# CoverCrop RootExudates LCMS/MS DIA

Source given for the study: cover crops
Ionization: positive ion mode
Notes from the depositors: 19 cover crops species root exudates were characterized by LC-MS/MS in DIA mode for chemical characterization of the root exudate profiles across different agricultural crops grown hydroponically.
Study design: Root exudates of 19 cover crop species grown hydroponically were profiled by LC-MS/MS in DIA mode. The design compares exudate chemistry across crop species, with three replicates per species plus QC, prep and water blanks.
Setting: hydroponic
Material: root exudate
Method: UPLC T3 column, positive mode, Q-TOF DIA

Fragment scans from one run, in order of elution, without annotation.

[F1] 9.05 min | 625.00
98.984;47.2 283.264;27.6 289.155;36.4 296.295;98.2 297.299;19.8 437.215;27.8 439.231;100.0 440.234;22.2 501.333;17.4 597.289;17.7

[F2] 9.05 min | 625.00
98.984;28.4 283.263;17.0 289.155;20.8 296.295;100.0 297.299;19.0 437.216;27.1 439.230;94.9 440.234;21.0 501.333;17.2 597.289;17.9

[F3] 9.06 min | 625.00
98.984;17.3 296.237;12.3 296.295;80.6 297.298;15.5 342.315;14.9 437.215;27.5 439.230;100.0 440.234;21.4 501.333;15.7 597.289;15.7

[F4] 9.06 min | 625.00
98.984;10.4 270.221;10.6 296.238;12.9 296.295;54.4 330.315;12.2 342.315;14.3 437.215;27.4 439.230;100.0 440.233;21.7 597.289;11.4

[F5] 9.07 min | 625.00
270.221;12.3 296.237;12.2 296.295;30.0 312.269;9.6 330.316;11.5 342.316;14.1 437.215;26.9 439.230;100.0 440.234;21.9 523.252;14.9

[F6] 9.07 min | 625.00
270.221;14.4 296.238;13.3 296.295;15.4 312.269;9.6 330.316;12.8 342.316;15.4 437.215;26.6 439.230;100.0 440.234;22.1 523.252;30.2

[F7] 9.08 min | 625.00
260.144;11.2 270.221;14.4 296.238;14.3 330.315;13.9 342.316;17.2 437.215;30.2 439.230;100.0 440.234;21.7 523.252;54.5 524.255;14.1

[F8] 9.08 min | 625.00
157.101;16.7 296.238;15.0 325.273;16.6 330.316;15.9 342.316;19.5 437.215;32.8 439.230;100.0 440.234;21.4 523.252;87.3 524.255;24.4

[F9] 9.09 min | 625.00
128.062;14.9 143.086;14.2 157.101;19.5 325.274;13.9 342.315;17.1 437.215;28.3 439.231;88.9 440.235;19.9 523.252;100.0 524.255;26.6

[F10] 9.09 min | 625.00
128.062;14.9 143.086;14.4 157.101;18.6 324.327;15.7 342.316;14.8 437.216;26.8 439.231;89.5 440.235;19.5 523.252;100.0 524.256;26.3

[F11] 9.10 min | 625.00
128.062;14.5 157.101;16.7 324.326;16.7 383.204;12.3 401.194;12.5 437.215;24.0 439.231;91.1 440.235;19.4 523.252;100.0 524.255;24.6

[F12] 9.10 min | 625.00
128.063;13.4 143.086;11.3 157.102;15.0 324.327;14.6 327.158;11.6 437.216;22.2 439.232;89.9 440.235;19.1 523.252;100.0 524.256;26.0

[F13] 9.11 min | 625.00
128.062;12.0 157.101;11.2 324.327;9.4 327.158;11.9 342.316;9.7 437.216;18.6 439.231;84.5 440.235;18.2 523.252;100.0 524.255;25.1

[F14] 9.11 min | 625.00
128.062;10.6 157.102;9.3 327.158;11.6 330.316;7.7 342.316;9.8 437.215;16.0 439.231;82.9 440.235;18.1 523.252;100.0 524.256;24.5

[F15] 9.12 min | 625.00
128.062;9.4 157.101;8.2 327.157;11.5 342.317;11.0 415.210;8.6 437.216;14.2 439.231;88.3 440.235;19.0 523.252;100.0 524.255;25.1

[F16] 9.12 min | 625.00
327.158;10.8 330.316;9.4 342.316;13.7 413.195;11.7 415.210;19.7 437.215;13.7 439.231;100.0 440.235;21.2 523.252;94.4 524.256;24.5

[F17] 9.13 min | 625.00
294.221;9.1 330.316;9.2 342.316;13.4 413.194;20.7 415.209;35.3 437.216;13.5 439.231;100.0 440.234;21.2 523.252;69.3 524.256;17.7

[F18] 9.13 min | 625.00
330.316;8.8 342.316;14.1 413.194;29.3 415.209;48.6 416.213;11.3 437.215;14.1 439.231;100.0 440.234;21.6 523.252;55.8 524.255;13.8

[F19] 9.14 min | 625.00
300.269;8.7 342.316;14.5 413.194;32.4 415.210;54.6 416.213;12.5 437.216;13.8 439.231;100.0 440.235;21.8 523.252;51.8 524.257;13.2

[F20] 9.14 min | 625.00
342.316;17.3 413.194;31.4 415.210;53.5 416.213;11.5 437.215;12.3 439.231;100.0 440.235;21.8 523.252;57.1 524.256;14.8 525.265;10.5

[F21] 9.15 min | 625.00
342.316;21.9 401.193;14.0 413.194;25.8 415.209;44.2 437.215;12.1 439.231;100.0 440.234;21.9 523.252;68.5 524.256;16.5 525.266;15.2

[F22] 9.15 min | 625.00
342.316;28.4 401.194;16.2 413.194;18.5 415.209;30.6 437.216;11.7 439.231;100.0 440.235;21.7 523.252;71.0 524.255;17.5 525.266;20.2

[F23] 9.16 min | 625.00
210.087;15.5 257.152;13.8 342.316;32.2 401.194;19.2 415.210;20.6 439.231;100.0 440.235;21.4 523.252;73.5 524.255;18.6 525.266;25.7

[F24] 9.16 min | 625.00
210.087;19.8 257.152;18.2 342.316;36.0 401.194;21.3 415.210;14.9 439.231;100.0 440.235;20.8 523.252;64.5 524.255;14.9 525.267;33.1

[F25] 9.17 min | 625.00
210.087;27.0 257.152;21.3 342.316;35.4 356.331;15.6 357.204;15.3 401.194;22.3 439.231;100.0 440.236;21.7 523.252;51.3 525.267;39.6

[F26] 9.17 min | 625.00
210.087;31.3 257.152;22.3 342.316;34.8 356.332;17.0 401.195;19.5 415.210;19.0 439.231;100.0 440.235;20.8 523.252;37.4 525.268;47.8

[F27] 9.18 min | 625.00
210.087;43.7 296.237;19.0 318.316;21.7 342.315;33.1 356.331;19.0 415.209;24.6 439.231;100.0 440.236;21.5 523.252;33.2 525.267;60.5

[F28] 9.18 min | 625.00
210.087;51.1 296.237;21.5 318.315;26.2 342.316;31.4 356.332;22.9 415.209;30.5 439.231;100.0 523.252;36.7 525.267;74.3 529.241;24.0

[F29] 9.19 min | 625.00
210.087;57.2 296.237;23.5 318.315;23.4 342.316;30.9 413.194;25.1 415.210;33.5 439.231;100.0 523.252;47.2 525.267;88.0 529.242;30.2

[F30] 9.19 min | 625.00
210.087;54.4 296.237;23.4 313.273;29.0 342.315;26.3 415.211;24.2 439.232;100.0 523.251;60.1 525.267;83.2 529.241;32.7 611.303;24.2
